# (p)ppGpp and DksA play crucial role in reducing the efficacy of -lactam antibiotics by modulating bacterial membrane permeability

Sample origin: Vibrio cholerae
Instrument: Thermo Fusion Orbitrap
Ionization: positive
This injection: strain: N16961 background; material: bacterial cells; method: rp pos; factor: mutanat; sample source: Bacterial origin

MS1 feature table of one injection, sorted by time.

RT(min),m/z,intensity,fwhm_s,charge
6.40,163.0182,5.0e3,32,-
6.40,207.1362,4.2e3,16,-
6.43,148.9757,2.8e4,12,-
6.43,195.0992,5.7e3,87,-
6.43,115.0381,5.2e3,21,-
6.43,359.3157,4.7e3,34,-
6.43,209.1148,4.3e3,9,-
6.46,195.0877,2.3e4,525,-
6.46,450.7185,2.0e4,5,-
6.46,410.1922,1.1e4,7,-
6.46,378.7164,1.1e4,7,-
6.46,359.2290,9.7e3,11,-
6.46,168.0080,7.6e3,144,-
6.46,81.0172,4.6e3,28,-
6.46,311.2557,4.2e3,14,-
6.49,167.0131,3.9e4,232,-
6.49,316.2232,3.1e4,7,-
6.49,155.0703,8.4e3,190,-
6.49,129.0545,6.8e3,16,-
6.49,340.7025,6.6e3,7,-
6.49,242.2196,5.7e3,83,-
6.49,164.1363,5.1e3,16,-
6.49,241.9540,5.0e3,12,-
6.49,523.7727,4.7e3,7,-
6.49,137.0296,4.5e3,28,-
6.49,235.1904,4.1e3,12,-
6.49,218.1833,4.0e3,14,-
6.52,265.1547,2.9e4,5,-
6.52,273.0945,1.6e4,7,-
6.52,191.0679,7.9e3,18,-
6.52,115.0386,6.0e3,16,-
6.52,356.0695,5.3e3,21,-
6.52,280.0969,5.3e3,35,-
6.52,306.2429,4.2e3,14,-
6.55,477.1464,3.0e4,284,-
6.55,169.0860,1.6e4,39,-
6.55,143.0816,4.9e3,12,-
6.55,134.0380,4.0e3,14,-
6.58,344.2280,4.4e4,5,-
6.58,349.1834,3.9e4,5,-
